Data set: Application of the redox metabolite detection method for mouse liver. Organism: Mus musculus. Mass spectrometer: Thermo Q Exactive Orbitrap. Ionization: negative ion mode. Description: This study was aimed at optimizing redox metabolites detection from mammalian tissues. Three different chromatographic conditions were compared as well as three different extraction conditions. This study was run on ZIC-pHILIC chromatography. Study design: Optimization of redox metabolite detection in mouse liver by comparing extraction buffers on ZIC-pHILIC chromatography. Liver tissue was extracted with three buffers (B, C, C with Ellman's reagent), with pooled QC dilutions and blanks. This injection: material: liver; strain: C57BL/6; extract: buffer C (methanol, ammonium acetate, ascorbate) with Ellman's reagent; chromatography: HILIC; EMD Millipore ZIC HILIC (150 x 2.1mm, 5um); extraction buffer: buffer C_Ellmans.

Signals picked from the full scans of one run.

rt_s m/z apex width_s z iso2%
530 224.083 4.6e4 6 - -
530 305.052 3.6e4 4 - -
530 366.040 3.5e4 9 - -
532 125.024 1.3e5 28 - -
532 369.057 1.1e5 9 - -
532 529.086 9.9e4 9 1 -
532 372.032 9.8e4 9 - -
532 223.028 9.8e4 15 - -
532 102.028 9.2e4 13 - -
532 571.054 9.1e4 6 - -
532 174.998 9.1e4 6 - -
532 92.022 7.8e4 9 - -
532 88.988 7.2e4 12 - -
532 551.067 6.0e4 7 - -
532 382.064 5.7e4 4 - -
532 390.049 5.1e4 7 - -
532 395.021 5.0e4 6 - -
532 349.042 4.9e4 6 - -
532 500.051 3.7e4 4 - -
532 269.028 3.5e4 7 - -
533 365.037 2.7e5 17 - -
533 102.020 1.3e5 16 - -
533 520.036 4.7e4 9 - -
533 441.052 4.4e4 4 - -
533 570.047 3.8e4 3 - -
533 324.018 3.6e4 4 - -
533 469.019 3.1e4 9 - -
535 368.056 3.3e5 14 - -
535 162.958 1.3e5 36 - -
535 143.071 9.7e4 210 - -
535 250.145 7.1e4 6 - -
535 273.000 5.6e4 4 - -
535 310.126 4.3e4 12 - -
535 392.065 4.1e4 4 - -
536 478.069 1.1e5 10 - -
536 189.004 4.1e5 18 - -
536 125.018 3.9e5 18 - -
536 385.063 3.9e5 30 - -
536 209.030 3.7e5 38 - -
536 253.002 2.7e5 21 - -
536 175.007 2.1e5 7 - -
536 256.096 1.8e5 14 - -
536 115.040 1.6e5 141 - -
536 201.021 1.5e5 13 - -
536 515.232 1.3e5 7 - -
536 235.170 1.1e5 19 - -
536 197.022 1.1e5 10 - -
536 130.062 1.0e5 16 - -
536 357.027 9.1e4 7 - -
536 328.117 8.6e4 7 - -
536 298.047 5.6e4 4 - -
536 278.002 5.6e4 4 - -
536 312.172 5.6e4 4 - -
536 254.221 5.4e4 6 - -
536 371.067 5.2e4 7 - -
536 377.043 4.9e4 7 - -
536 418.002 4.7e4 4 - -
537 96.977 1.4e5 21 - -
537 151.040 1.3e5 135 - -
537 368.038 7.7e4 4 - -
537 316.035 7.3e4 6 - -
537 392.053 7.2e4 6 - -
537 237.125 5.9e4 4 - -
539 306.986 4.9e5 3 - -
539 197.007 4.7e5 25 - -
539 131.035 4.6e5 31 - -
539 570.999 3.4e5 3 1 -
539 95.014 3.3e5 33 - -
539 257.981 1.9e5 3 - -
539 130.023 1.5e5 27 - -
539 72.993 1.4e5 12 - -
539 557.143 1.3e5 7 1 -
539 273.000 1.3e5 4 - -
539 321.013 1.2e5 6 - -
539 223.028 1.2e5 4 - -
539 242.080 1.0e5 7 - -
539 376.041 8.9e4 13 - -
539 608.161 7.8e4 12 1 -
539 267.233 6.7e4 4 - -
539 382.115 5.9e4 4 - -
540 73.029 2.7e5 35 - -
540 304.070 1.3e5 12 - -
540 437.020 1.2e5 7 - -
540 228.081 1.2e5 7 - -
540 393.013 9.8e4 4 - -
540 227.071 8.5e4 4 - -
542 432.128 4.1e5 13 1 -
542 233.155 2.3e5 6 - -
542 114.028 2.1e5 36 - -
542 544.070 1.4e5 16 - -
542 391.033 1.3e5 9 - -
542 501.049 1.1e5 4 - -
542 390.049 7.8e4 3 - -
543 487.201 1.8e5 14 1 -
543 353.062 3.9e5 19 1 -
543 112.988 3.4e5 22 - -
543 381.111 3.0e5 9 - -
543 157.014 1.8e5 9 - -
543 441.181 1.7e5 16 - -
543 353.096 1.2e5 9 - -
543 323.025 1.1e5 4 - -
543 404.114 9.1e4 4 - -
543 514.019 8.9e4 4 - -
545 570.998 3.8e5 3 - -
545 693.123 2.0e5 11 1 -
545 134.047 4.9e5 12 - -
545 86.001 2.3e5 16 - -
545 493.053 2.3e5 13 - -
545 302.044 1.9e5 15 - -
545 380.073 1.3e5 4 - -
545 337.996 9.1e4 4 - -
545 254.698 8.9e4 6 - -
545 469.212 8.6e4 9 - -
546 346.074 3.5e4 16 - -
546 126.012 3.6e5 21 - -
546 678.139 2.4e5 10 1 -
546 393.049 2.4e5 19 - -
546 350.049 2.3e5 3 - -
546 501.217 1.9e5 15 1 -
546 596.086 1.5e5 10 1 -
546 251.018 1.4e5 7 - -
546 375.003 1.2e5 9 - -
546 316.035 1.0e5 4 - -
546 369.057 9.6e4 7 - -
546 389.014 9.3e4 4 - -
546 239.060 9.3e4 4 - -
546 624.069 9.0e4 14 - -
548 99.009 4.8e5 28 - -
548 79.957 3.3e5 18 - -
548 83.014 3.1e5 31 - -
548 129.092 2.6e5 603 - -
548 261.149 1.8e5 7 - -
548 235.170 1.2e5 4 - -
548 234.992 1.1e5 4 - -
548 224.083 9.2e4 6 - -
548 371.066 8.9e4 4 - -
548 349.064 7.3e4 4 - -
549 426.937 2.6e5 4 1 -
549 519.979 1.1e5 4 - -
549 260.993 1.0e5 7 - -
549 499.051 4.1e5 8 - -
549 138.020 3.3e5 33 - -
549 125.004 2.8e5 15 - -
549 129.056 1.1e5 6 - -
549 458.082 1.1e5 21 - -
549 286.978 7.8e4 7 - -
549 618.070 7.1e4 13 - -
550 257.981 4.2e5 4 1 27
551 174.997 3.7e5 15 - -
551 279.233 1.6e5 4 - -
551 276.987 7.3e4 4 - -
551 354.991 7.0e4 4 - -
551 284.268 5.6e4 4 - -
552 278.999 1.6e5 33 - -
552 125.007 4.4e5 21 - -
552 175.002 2.7e5 6 - -
552 251.018 1.6e5 3 - -
552 157.014 1.2e5 7 - -
552 447.024 6.4e4 6 - -
552 325.125 4.6e4 4 - -
554 175.009 2.5e5 4 - -
554 154.062 9.7e4 31 - -
554 521.034 9.2e4 13 - -
554 386.066 5.9e4 4 - -
554 326.188 5.4e4 6 - -
554 306.057 5.1e4 4 - -
554 520.036 5.1e4 6 - -
554 626.065 4.2e4 10 - -
554 254.034 3.9e4 6 - -
554 277.144 3.8e4 4 - -
554 493.124 3.6e4 4 - -
555 787.121 4.1e5 13 - -
555 838.141 3.9e5 13 1 -
555 201.021 2.0e5 10 - -
555 378.073 1.6e5 9 - -
555 164.000 1.1e5 12 - -
555 278.002 9.4e4 4 - -
555 189.004 9.2e4 6 - -
555 234.992 8.2e4 6 - -
555 389.014 6.0e4 4 - -
555 321.014 5.7e4 9 - -
555 254.078 5.6e4 6 - -
555 463.001 5.6e4 7 - -
555 146.059 5.6e4 10 - -
555 231.972 5.3e4 4 - -
555 279.939 5.1e4 6 - -
555 227.071 4.9e4 11 - -
555 469.019 3.9e4 4 - -
555 382.064 3.6e4 4 - -
555 278.947 3.4e4 4 - -
555 305.212 3.3e4 4 - -
555 581.102 3.3e4 4 - -
556 570.999 2.4e5 3 1 -
556 286.060 5.5e4 3 - -
557 257.981 4.3e5 3 - -
557 93.035 1.9e5 154 - -
557 426.938 1.6e5 3 - -
557 80.965 1.6e5 123 - -
557 364.991 1.3e5 4 - -
557 185.987 1.2e5 6 - -
